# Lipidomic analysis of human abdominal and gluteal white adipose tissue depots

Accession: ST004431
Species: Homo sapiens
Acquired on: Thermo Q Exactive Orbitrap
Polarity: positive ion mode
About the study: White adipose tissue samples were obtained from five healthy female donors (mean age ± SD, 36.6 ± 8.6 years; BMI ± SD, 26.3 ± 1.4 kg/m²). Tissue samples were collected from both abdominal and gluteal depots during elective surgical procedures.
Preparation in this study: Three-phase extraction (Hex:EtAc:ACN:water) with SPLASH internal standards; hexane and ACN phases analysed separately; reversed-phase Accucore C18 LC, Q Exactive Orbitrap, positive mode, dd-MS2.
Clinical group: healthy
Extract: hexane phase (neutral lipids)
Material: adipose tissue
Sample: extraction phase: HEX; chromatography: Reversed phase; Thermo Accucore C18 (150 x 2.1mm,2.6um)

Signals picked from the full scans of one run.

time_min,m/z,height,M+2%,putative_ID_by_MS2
19.79,773.6688,2.0e6,-,
19.79,975.8153,1.7e6,-,
19.84,910.7874,9.8e6,-,TG 55:6; C58H100O6 [M+NH4]+
19.84,885.7749,5.4e6,-,
19.84,945.7104,2.1e6,-,
19.88,877.7261,4.0e7,-,
19.88,893.7014,5.2e6,-,
19.88,855.7435,3.2e6,-,
19.92,922.7865,3.3e8,-,
19.92,927.7412,9.4e6,-,
19.92,806.7210,1.5e6,-,TG 47:2; C50H92O6 [M+NH4]+
19.97,943.7192,1.4e6,-,
20.01,834.7564,4.2e8,18,TG 49:2; C52H96O6 [M+NH4]+
20.01,886.7867,2.6e8,20,TG 53:4; C56H100O6 [M+NH4]+
20.01,839.7112,1.4e7,19,
20.01,783.7282,9.9e6,-,
20.01,891.7412,7.9e6,24,
20.01,535.4733,1.6e6,-,
20.01,835.6773,1.5e6,-,
20.05,855.6874,1.6e6,-,C52H96KO6+
20.10,860.7718,6.3e8,19,TG 51:3; C54H98O6 [M+NH4]+
20.10,896.7710,6.4e7,-,TG 54:6; C57H98O6 [M+NH4]+
20.10,901.7294,2.3e6,-,
20.14,808.7405,2.1e8,16,
20.14,950.8174,1.5e8,24,TG 58:7; C61H104O6 [M+NH4]+
20.14,912.8023,2.7e7,23,TG 55:5; C58H102O6 [M+NH4]+
20.14,865.7264,2.2e7,17,
20.14,936.8019,9.4e6,-,TG 57:7; C60H102O6 [M+NH4]+
20.14,813.6955,8.0e6,17,
20.14,976.8321,7.8e6,25,TG 60:8; C63H106O6 [M+NH4]+
20.14,955.7733,4.9e6,22,C61H104NaO6+
20.14,860.8587,4.1e6,-,
20.14,881.7006,2.5e6,28,
20.14,860.8408,2.3e6,-,
20.14,933.7147,1.4e6,-,
20.18,929.7566,2.6e7,23,C59H102O6 [M+Na]+
20.18,945.7327,4.2e6,84,
20.18,391.2849,2.1e6,-,
20.18,997.7438,1.7e6,-,
20.23,924.8021,7.8e8,22,TG 56:6; C59H102O6 [M+NH4]+
20.27,782.7241,2.1e7,-,TG 45:0; C48H92O6 [M+NH4]+
20.27,784.7325,2.8e6,-,
20.31,879.7414,4.2e7,21,
20.31,895.7159,4.2e6,-,
20.36,874.7875,2.5e9,20,
20.36,575.5043,1.3e7,-,
20.40,603.5358,5.7e6,-,C39H71O4+
20.44,905.7563,1.7e7,-,
20.44,900.9477,2.0e6,-,
20.44,921.7255,1.8e6,-,
20.49,900.8019,1.8e9,21,
20.49,884.7805,2.0e6,-,
20.53,848.7719,1.7e9,18,TG 50:2; C53H98O6 [M+NH4]+
20.53,549.4888,8.9e6,9,C35H66O5 [M+H-H2O]+
20.57,831.7439,2.2e6,-,C53H99O6+
20.62,874.7183,2.0e7,23,
20.66,874.7873,3.1e9,19,
20.66,601.5201,7.3e6,-,C39H69O4+
20.66,857.7624,5.4e6,-,
20.66,822.6916,4.1e6,-,
20.71,874.8766,1.5e7,-,
20.71,874.8576,1.2e7,17,
20.71,577.5202,6.4e6,8,C37H69O4+
20.71,874.9016,5.4e6,-,
20.71,876.8819,2.9e6,-,
20.75,822.7562,7.0e8,17,TG 48:1; C51H96O6 [M+NH4]+
20.75,879.7413,2.3e7,20,
20.75,875.9301,1.7e6,-,
20.79,827.7106,8.9e6,22,C51H96O6 [M+Na]+
20.84,849.8428,2.9e6,-,
20.84,849.8844,1.6e6,-,
20.84,849.6659,1.5e6,-,
20.88,853.7270,1.9e7,21,C53H98O6 [M+Na]+
20.88,551.5047,4.4e6,-,C35H67O4+
20.88,938.8165,2.8e6,-,TG 57:6; C60H104O6 [M+NH4]+
20.88,901.8986,2.1e6,-,
20.88,869.7019,2.0e6,-,C53H98KO6+
20.88,856.7767,1.9e6,-,
20.92,796.7405,2.6e8,15,TG 46:0; C49H94O6 [M+NH4]+
20.92,952.8329,6.2e7,23,TG 58:6; C61H106O6 [M+NH4]+
20.92,801.6953,5.6e6,17,C49H94NaO6+
20.92,523.4730,5.4e6,-,C33H64O5 [M+H-H2O]+
20.97,886.7862,7.2e6,-,TG 53:4; C56H100O6 [M+NH4]+
20.97,912.8014,4.7e6,-,TG 55:5; C58H102O6 [M+NH4]+
21.01,950.8177,3.3e7,-,
21.01,834.7549,6.4e6,-,TG 49:2; C52H96O6 [M+NH4]+
21.06,926.8180,2.8e8,-,TG 56:5; C59H104O6 [M+NH4]+
21.06,914.8174,6.3e7,25,TG 55:4; C58H104O6 [M+NH4]+
21.06,931.7733,7.2e6,26,C59H104O6 [M+Na]+
21.06,862.8567,2.8e6,-,
21.06,862.8995,2.2e6,-,
21.06,919.7731,2.1e6,-,
21.10,862.7876,9.5e8,19,TG 51:2; C54H100O6 [M+NH4]+
21.10,867.7422,2.8e7,18,
21.10,978.8487,6.9e6,29,TG 60:7; C63H108O6 [M+NH4]+
21.10,563.5044,3.8e6,-,C36H68O5 [M+H-H2O]+
21.10,883.7162,2.9e6,-,C54H100KO6+
21.10,930.8352,2.8e6,-,
21.10,589.5206,1.8e6,-,C38H69O4+
21.10,935.7289,1.8e6,-,
21.10,845.7611,1.5e6,-,
21.14,810.7561,4.2e7,17,
21.14,860.7716,1.4e7,-,TG 51:3; C54H98O6 [M+NH4]+
21.14,806.7613,2.7e6,-,C51H96O5 [M+NH4]+
21.14,832.7774,2.4e6,-,C53H98O5 [M+NH4]+
21.14,780.7450,2.0e6,-,C49H94O5 [M+NH4]+
21.14,934.8216,1.8e6,-,C61H108NO5+
21.14,882.7933,1.6e6,-,
21.19,888.8024,3.9e8,21,TG 53:3; C56H102O6 [M+NH4]+
21.19,924.8017,2.3e7,-,TG 56:6; C59H102O6 [M+NH4]+
21.19,893.7574,1.3e7,21,C56H102NaO6+
21.19,808.7395,3.5e6,-,
21.19,391.2849,2.3e6,-,
21.19,846.7558,1.8e6,-,TG 50:3; C53H96O6 [M+NH4]+
21.19,880.7815,1.6e6,-,
21.19,815.7117,1.5e6,-,
21.19,961.7448,1.4e6,-,
21.19,820.7409,1.4e6,-,TG 48:2; C51H94O6 [M+NH4]+
21.23,836.7719,5.3e8,17,TG 49:1; C52H98O6 [M+NH4]+
21.23,841.7272,1.8e7,17,C52H98O6 [M+Na]+
21.23,940.8332,1.0e7,20,TG 57:5; C60H106O6 [M+NH4]+
21.23,909.8135,3.4e6,-,
21.23,537.4888,2.1e6,-,C34H65O4+
21.23,837.8577,2.0e6,-,
21.23,857.7025,1.7e6,-,
21.32,907.7721,4.9e7,18,C57H104NaO6+
21.32,923.7490,4.1e6,28,C57H104KO6+
21.36,902.7263,2.0e7,21,
21.36,902.9125,1.7e7,-,
21.36,902.8935,9.9e6,-,
21.36,902.9398,6.7e6,-,
21.36,902.6730,3.1e6,-,
21.40,902.8191,3.0e9,21,TG 54:3; C57H104O6 [M+NH4]+
21.40,603.5358,1.7e7,9,C39H71O4+
21.45,928.8323,1.2e8,24,TG 56:4; C59H106O6 [M+NH4]+
21.58,876.6890,6.1e6,-,
21.58,876.6640,3.6e6,-,
21.62,876.8037,3.0e9,19,TG 52:2; C55H102O6 [M+NH4]+
21.62,883.7620,5.2e6,-,
21.62,859.7775,2.8e6,-,C55H102O6 [M+H]+
21.67,876.6394,2.3e6,-,
21.67,898.7338,1.9e6,-,
21.76,952.8331,2.6e6,-,C61H110NO6+
21.80,577.5201,1.9e7,10,C37H69O4+
21.80,858.7919,3.8e6,-,
21.80,850.9215,1.9e6,-,
21.80,834.7618,1.5e6,-,
21.84,850.7879,1.8e9,18,
21.89,855.7422,2.7e7,19,
21.89,888.8012,1.2e7,-,TG 53:3; C56H102O6 [M+NH4]+
21.89,850.8552,6.3e6,18,
21.89,871.7161,2.2e6,-,
21.89,923.7316,1.5e6,-,
21.93,881.7572,2.5e7,-,C55H102O6 [M+Na]+
21.93,884.8067,4.5e6,-,
21.93,806.7605,2.1e6,-,C51H96O5 [M+NH4]+
21.93,575.5041,1.5e6,-,C37H67O4+
21.97,832.7765,4.9e6,-,C53H102NO5+
21.97,897.7302,2.5e6,-,
22.02,949.7441,1.6e6,28,
22.02,978.8489,1.5e6,-,TG 60:7; C63H108O6 [M+NH4]+
22.06,824.7718,4.9e8,17,
22.06,829.7267,1.6e7,15,
22.06,551.5044,1.0e7,-,C35H67O4+
22.06,914.8168,3.5e6,-,TG 55:4; C58H104O6 [M+NH4]+
22.06,523.4732,1.4e6,-,
22.11,862.7866,4.3e7,-,TG 51:2; C54H100O6 [M+NH4]+
22.11,834.7924,1.0e7,16,C53H100O5 [M+NH4]+
22.11,942.8479,4.9e6,-,TG 57:4; C60H108O6 [M+NH4]+
22.11,890.8904,1.7e6,-,
22.11,867.7454,1.4e6,-,
22.15,890.8179,6.2e8,21,TG 53:2; C56H104O6 [M+NH4]+
22.15,954.8487,3.9e7,-,TG 58:5; C61H108O6 [M+NH4]+
22.15,860.8081,9.2e6,-,
22.15,910.8227,2.8e6,-,
22.15,591.5358,2.4e6,-,C38H71O4+
22.19,916.8330,8.5e7,24,TG 55:3; C58H106O6 [M+NH4]+
22.19,895.7726,2.4e7,22,C56H104O6 [M+Na]+
22.19,980.8636,5.0e6,-,TG 60:6; C63H110O6 [M+NH4]+
22.19,921.7880,3.7e6,27,
22.19,890.9096,3.0e6,-,
22.19,911.7481,2.6e6,-,
22.19,963.7596,2.0e6,-,
22.19,846.7931,1.6e6,-,C54H104NO5+
22.24,838.7873,6.9e7,17,TG 49:0; C52H100O6 [M+NH4]+
22.24,808.7770,1.3e7,16,C51H98O5 [M+NH4]+
22.24,874.7866,8.8e6,-,
22.24,848.7716,5.4e6,-,TG 50:2; C53H98O6 [M+NH4]+
22.24,952.8326,4.5e6,-,C61H106O6 [M+NH4]+
22.24,843.7435,3.1e6,20,
22.24,361.2226,1.9e6,-,Tributyl citrate; C18H32O7 [M+H]+
22.24,846.7566,1.8e6,-,C53H96O6 [M+NH4]+
22.24,933.7883,1.6e6,-,C59H106NaO6+
22.28,836.7706,8.4e6,-,TG 49:1; C52H98O6 [M+NH4]+
22.32,864.8032,3.1e8,19,TG 51:1; C54H102O6 [M+NH4]+
22.32,869.7583,1.3e7,19,C54H102O6 [M+Na]+
22.37,930.8498,9.8e8,23,
22.37,935.8037,4.2e7,22,
22.41,956.8638,6.4e7,31,TG 58:4; C61H110O6 [M+NH4]+
22.41,951.7775,4.5e6,28,
22.41,930.9278,3.8e6,-,
22.41,1003.7937,3.4e6,24,
22.41,961.8219,2.8e6,-,C61H110NaO6+
22.45,982.8781,5.5e6,27,TG 60:5; C63H112O6 [M+NH4]+
22.45,782.7593,2.8e6,-,C49H96O5 [M+NH4]+
22.50,886.8256,5.5e6,-,C57H108NO5+
22.50,912.8361,3.2e6,-,
22.50,631.5673,2.6e6,11,C41H75O4+
22.54,925.7611,4.9e6,27,C57H106KO6+
22.54,977.7780,4.3e6,28,
22.63,904.8350,2.4e9,21,TG 54:2; C57H106O6 [M+NH4]+
22.63,909.7876,5.4e7,21,C57H106O6 [M+Na]+
22.63,605.5516,1.2e7,-,C39H73O4+
22.67,904.9285,1.7e7,18,
22.67,904.9099,1.3e7,20,
22.67,603.5360,6.9e6,-,C39H71O4+
22.67,904.9553,5.2e6,-,
22.67,904.9813,2.6e6,-,
22.67,887.8082,2.6e6,-,C57H106O6 [M+H]+
22.67,904.6881,2.1e6,-,
22.72,860.8090,1.3e7,17,
22.81,606.5553,4.2e6,-,
22.81,887.8274,1.7e6,-,
22.85,878.8194,1.7e9,19,TG 52:1; C55H104O6 [M+NH4]+
22.85,579.5359,5.0e6,9,C37H71O4+
22.89,883.7729,5.0e7,18,C55H104O6 [M+Na]+
22.89,878.9098,1.0e7,-,
22.89,577.5201,7.7e6,-,C37H69O4+
22.89,878.8903,6.5e6,-,
22.89,970.8821,1.5e6,-,TG 59:4; C62H112O6 [M+NH4]+
22.94,834.7920,1.1e7,-,C53H100O5 [M+NH4]+
22.94,899.7460,4.3e6,25,C55H104KO6+
22.94,951.7584,4.1e6,26,
22.98,916.8320,7.5e6,-,TG 55:3; C58H106O6 [M+NH4]+
22.98,912.8374,2.3e6,-,
23.07,862.8240,3.0e7,16,
23.07,982.8793,3.0e6,-,TG 60:5; C63H112O6 [M+NH4]+
23.07,867.7797,2.3e6,14,
23.11,852.8033,4.1e8,18,
23.11,551.5045,3.3e6,-,
23.16,918.8490,1.2e8,23,TG 55:2; C58H108O6 [M+NH4]+
23.16,857.7581,2.5e7,18,
23.16,890.8171,1.8e7,-,TG 53:2; C56H104O6 [M+NH4]+
23.16,923.8044,8.3e6,23,
23.16,888.8385,5.8e6,-,C57H110NO5+
23.16,808.7770,2.6e6,-,
23.16,873.7318,2.3e6,23,
23.16,852.7362,1.5e6,26,
23.20,944.8640,1.0e7,-,TG 57:3; C60H110O6 [M+NH4]+
23.25,563.5409,1.8e6,-,
23.29,958.8809,1.6e8,25,TG 58:3; C61H112O6 [M+NH4]+
23.29,866.8184,3.6e7,18,
23.29,836.8085,3.0e7,19,C53H102O5 [M+NH4]+
23.29,963.8357,1.6e7,23,C61H112NaO6+
23.29,841.7636,4.5e6,14,
23.29,871.7740,3.3e6,-,
23.29,872.7744,3.1e6,-,
23.29,979.8102,1.6e6,38,
23.33,892.8345,1.5e8,20,TG 53:1; C56H106O6 [M+NH4]+
23.33,984.8962,2.7e7,30,TG 60:4; C63H114O6 [M+NH4]+
23.33,989.8516,2.8e6,23,C63H114O6 [M+Na]+
23.33,1010.9124,1.6e6,50,TG 62:5; C65H116O6 [M+NH4]+
23.38,897.7894,1.6e7,24,C56H106O6 [M+Na]+
23.38,864.8018,9.4e6,-,TG 51:1; C54H102O6 [M+NH4]+
23.38,913.7638,1.8e6,30,C56H106KO6+
23.51,810.7920,6.0e6,16,
23.55,932.7892,3.7e6,24,
23.55,932.9645,3.2e6,-,
23.60,932.8664,5.5e8,23,TG 56:2; C59H110O6 [M+NH4]+
23.60,937.8197,4.7e7,23,
23.60,953.7939,5.2e6,26,
23.60,1005.8090,2.9e6,24,
23.64,633.5832,1.5e6,13,C41H77O4+
23.69,888.8403,7.4e6,-,
23.73,972.8955,6.7e6,-,TG 59:3; C62H114O6 [M+NH4]+
23.73,916.8718,2.2e6,-,
23.82,906.7768,4.1e6,23,
23.86,906.8508,7.1e8,21,TG 54:1; C57H108O6 [M+NH4]+
23.86,911.8044,5.3e7,21,
23.86,605.5515,4.9e6,-,C39H74O5 [M+H-H2O]+
23.86,979.7918,4.2e6,23,
23.86,607.5673,1.9e6,-,
23.95,862.8244,5.3e6,-,
23.95,927.7781,4.7e6,29,C57H108KO6+
24.04,890.8559,1.2e7,18,
24.08,946.8805,1.9e7,25,TG 57:2; C60H112O6 [M+NH4]+
24.08,951.8360,3.1e6,21,
24.08,895.8109,2.8e6,20,
24.08,918.8483,2.7e6,-,TG 55:2; C58H108O6 [M+NH4]+
24.08,974.9082,2.1e6,17,
24.13,880.8351,1.4e8,20,TG 52:0; C55H106O6 [M+NH4]+
24.17,986.9127,3.7e7,26,TG 60:3; C63H116O6 [M+NH4]+
24.17,885.7900,2.4e7,21,C55H106O6 [M+Na]+
24.17,991.8678,6.4e6,21,C63H116NaO6+
24.17,1012.9280,3.7e6,36,TG 62:4; C65H118O6 [M+NH4]+
24.17,901.7633,2.8e6,24,
24.26,864.8406,1.2e7,18,
24.26,894.8498,9.8e6,22,TG 53:0; C56H108O6 [M+NH4]+
24.26,899.8048,2.4e6,-,
24.31,920.8659,2.4e7,22,TG 55:1; C58H110O6 [M+NH4]+
24.31,869.7957,4.5e6,19,
24.35,925.8211,6.5e6,22,C58H110NaO6+
24.40,892.8340,3.1e6,-,TG 53:1; C56H106O6 [M+NH4]+
24.53,960.8973,8.1e7,24,TG 58:2; C61H114O6 [M+NH4]+
24.53,965.8520,2.2e7,23,C61H114O6 [M+Na]+
24.53,981.8256,2.9e6,29,
24.58,838.8238,3.0e6,20,C53H108NO5+
24.58,1000.9276,1.9e6,33,TG 61:3; C64H118O6 [M+NH4]+
24.58,843.7793,1.6e6,15,
24.62,944.9032,1.9e6,16,
24.80,934.8824,1.0e8,22,
24.80,939.8369,2.6e7,22,
24.80,955.8102,3.5e6,26,
24.98,974.9129,6.2e6,28,TG 59:2; C62H116O6 [M+NH4]+
24.98,979.8684,2.3e6,25,
24.98,918.8874,1.8e6,20,
24.98,383.2049,1.4e6,-,
25.02,1014.9442,4.9e6,28,TG 62:3; C65H120O6 [M+NH4]+
25.02,1019.8995,1.8e6,25,
25.16,908.8661,3.2e7,21,TG 54:0; C57H110O6 [M+NH4]+
25.16,913.8213,1.2e7,20,C57H110O6 [M+Na]+
25.21,948.8973,4.3e6,22,TG 57:1; C60H114O6 [M+NH4]+
25.25,892.8715,1.5e6,20,
25.25,953.8526,1.5e6,24,
25.39,988.9290,2.6e7,25,TG 60:2; C63H118O6 [M+NH4]+
25.39,993.8842,9.4e6,24,C63H118O6 [M+Na]+
25.61,962.9137,1.7e7,24,TG 58:1; C61H116O6 [M+NH4]+
25.66,967.8688,6.6e6,24,C61H116NaO6+
25.80,1002.9449,1.9e6,31,TG 61:2; C64H120O6 [M+NH4]+
26.03,936.8975,2.6e6,24,
26.03,976.9288,1.5e6,24,TG 59:1; C62H118O6 [M+NH4]+
26.16,1016.9605,3.4e6,27,TG 62:2; C65H122O6 [M+NH4]+
26.16,1021.9157,1.5e6,30,C65H122NaO6+
26.44,990.9446,3.7e6,24,TG 60:1; C63H120O6 [M+NH4]+
26.44,995.9000,1.7e6,26,C63H120NaO6+
27.15,313.1441,1.5e6,-,C19H20O4 [M+H]+
27.20,391.2852,9.7e6,-,
27.20,881.7586,1.9e6,-,C55H102O6 [M+Na]+
27.20,327.0787,1.7e6,-,
27.20,279.1598,1.7e6,-,C16H23O4+
27.20,329.0057,1.6e6,-,
27.24,446.2759,1.5e6,-,C22H40NO8+
28.04,327.0088,1.6e6,-,
32.20,413.2672,8.4e6,-,
32.51,335.1260,1.7e6,-,
32.56,301.1417,2.1e6,-,
32.56,420.8859,1.7e6,-,
32.56,488.8737,1.4e6,35,
32.56,326.3788,1.4e6,-,
32.60,304.3005,1.6e6,-,C21H38N [M]+
32.65,430.9147,2.2e7,2,
32.65,498.9023,1.6e7,2,
32.65,362.9269,1.6e7,2,
32.65,566.8898,1.2e7,3,
32.65,634.8773,1.0e7,4,
32.65,702.8648,8.9e6,-,
32.65,770.8522,7.4e6,-,
32.65,838.8397,5.5e6,-,
32.65,906.8269,4.2e6,-,
32.65,974.8148,3.0e6,-,
32.65,294.9395,3.0e6,-,
32.65,1042.8024,2.3e6,-,
32.65,1110.7903,1.5e6,-,
32.65,804.8462,1.4e6,-,
32.69,300.8960,1.7e6,-,
